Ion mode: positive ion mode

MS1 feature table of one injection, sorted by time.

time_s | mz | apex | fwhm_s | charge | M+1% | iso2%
910 | 581.584 | 2.0e1 | 6 | - | - | -
910 | 101.972 | 1.7e1 | 10 | - | - | -
910 | 655.597 | 1.0e1 | 6 | - | - | -
911 | 620.625 | 3.0e1 | 4 | - | - | -
911 | 638.653 | 2.7e1 | 6 | 1 | 53 | -
911 | 506.466 | 2.1e1 | 6 | - | - | -
911 | 647.613 | 1.5e1 | 6 | - | - | -
911 | 611.645 | 1.3e1 | 3 | - | - | -
911 | 124.966 | 1.1e1 | 5 | - | - | -
911 | 393.296 | 1.0e1 | 3 | - | - | -
911 | 622.628 | 3.1e1 | 15 | - | - | -
911 | 590.575 | 3.0e1 | 16 | - | - | -
911 | 146.984 | 2.4e1 | 7 | - | - | -
911 | 676.671 | 2.0e1 | 10 | - | - | -
911 | 563.536 | 1.9e1 | 7 | - | - | -
911 | 607.603 | 1.7e1 | 7 | - | - | -
911 | 103.958 | 1.5e1 | 11 | - | - | -
911 | 380.341 | 9.1e0 | 4 | - | - | -
912 | 245.887 | 4.8e1 | 2 | - | - | -
912 | 538.529 | 3.6e1 | 5 | 1 | 53 | -
912 | 620.608 | 3.4e1 | 7 | - | - | -
912 | 548.519 | 3.3e1 | 5 | - | - | -
912 | 617.438 | 1.9e1 | 5 | - | - | -
912 | 495.476 | 1.5e1 | 7 | - | - | -
912 | 154.966 | 1.3e1 | 3 | - | - | -
912 | 453.788 | 3.3e1 | 14 | - | - | -
912 | 568.579 | 2.6e1 | 10 | - | - | -
912 | 652.686 | 1.6e1 | 9 | - | - | -
912 | 686.524 | 1.1e1 | 4 | - | - | -
913 | 286.913 | 2.3e1 | 12 | - | - | -
913 | 223.993 | 4.5e1 | 9 | - | - | -
913 | 616.590 | 3.2e1 | 6 | - | - | -
913 | 595.613 | 2.0e1 | 7 | - | - | -
913 | 630.601 | 2.0e1 | 3 | - | - | -
913 | 167.993 | 1.6e1 | 6 | - | - | -
913 | 449.277 | 1.4e1 | 3 | - | - | -
913 | 484.487 | 1.4e1 | 2 | - | - | -
914 | 536.526 | 4.7e1 | 21 | - | - | -
914 | 512.519 | 3.3e1 | 4 | - | - | -
914 | 588.558 | 2.1e1 | 6 | - | - | -
914 | 715.194 | 1.9e1 | 13 | - | - | -
914 | 497.501 | 1.4e1 | 6 | - | - | -
914 | 698.674 | 1.3e1 | 5 | - | - | -
914 | 102.132 | 1.3e1 | 6 | - | - | -
914 | 201.987 | 9.1e0 | 5 | - | - | -
914 | 101.509 | 4.6e1 | 39 | - | - | -
914 | 541.207 | 3.5e1 | 5 | - | - | -
914 | 114.018 | 3.0e1 | 23 | - | - | -
914 | 546.513 | 2.8e1 | 9 | - | - | -
914 | 624.639 | 2.6e1 | 8 | - | - | -
914 | 581.594 | 2.1e1 | 4 | - | - | -
914 | 553.552 | 1.8e1 | 6 | - | - | -
914 | 687.129 | 1.0e1 | 6 | - | - | -
914 | 743.513 | 9.1e0 | 6 | - | - | -
915 | 508.492 | 3.5e1 | 8 | - | - | -
915 | 520.488 | 3.3e1 | 15 | - | - | -
915 | 565.560 | 1.6e1 | 5 | - | - | -
915 | 532.495 | 1.3e1 | 4 | - | - | -
915 | 256.917 | 2.6e1 | 9 | - | - | -
915 | 506.473 | 2.3e1 | 5 | - | - | -
915 | 558.496 | 2.1e1 | 4 | - | - | -
915 | 674.671 | 1.9e1 | 7 | - | - | -
915 | 518.466 | 1.9e1 | 5 | - | - | -
915 | 102.509 | 1.5e1 | 20 | - | - | -
915 | 691.697 | 1.4e1 | 5 | - | - | -
915 | 185.990 | 1.3e1 | 8 | - | - | -
915 | 187.984 | 9.1e0 | 5 | - | - | -
916 | 101.011 | 4.1e1 | 20 | - | - | -
916 | 638.661 | 3.0e1 | 4 | - | - | -
916 | 662.653 | 2.7e1 | 6 | - | - | -
916 | 544.487 | 1.2e1 | 5 | - | - | -
916 | 131.536 | 1.1e1 | 16 | - | - | -
916 | 552.552 | 4.2e1 | 16 | - | - | -
916 | 244.884 | 2.3e1 | 4 | - | - | -
916 | 567.566 | 2.0e1 | 5 | - | - | -
916 | 589.242 | 2.0e1 | 4 | - | - | -
916 | 589.561 | 1.5e1 | 5 | - | - | -
916 | 665.680 | 1.2e1 | 3 | - | - | -
916 | 285.914 | 1.1e1 | 9 | - | - | -
916 | 109.519 | 9.1e0 | 3 | - | - | -
917 | 141.960 | 5.0e1 | 5 | - | - | -
917 | 245.887 | 4.3e1 | 15 | - | - | -
917 | 510.507 | 4.1e1 | 7 | - | - | -
917 | 117.965 | 3.1e1 | 20 | - | - | -
917 | 650.661 | 2.9e1 | 13 | - | - | -
917 | 100.957 | 1.9e1 | 7 | - | - | -
917 | 551.543 | 1.6e1 | 5 | - | - | -
917 | 633.448 | 1.0e1 | 3 | - | - | -
917 | 689.703 | 1.0e1 | 3 | - | - | -
917 | 528.560 | 1.0e1 | 3 | - | - | -
917 | 524.527 | 4.1e1 | 5 | - | - | -
917 | 540.546 | 3.4e1 | 5 | - | - | -
917 | 548.526 | 3.3e1 | 7 | - | - | -
917 | 546.503 | 2.8e1 | 8 | - | - | -
917 | 100.961 | 2.6e1 | 19 | - | - | -
917 | 646.623 | 2.3e1 | 3 | - | - | -
917 | 664.663 | 2.2e1 | 3 | - | - | -
917 | 167.991 | 1.8e1 | 6 | - | - | -
917 | 625.649 | 1.4e1 | 3 | - | - | -
917 | 528.433 | 1.4e1 | 2 | - | - | -
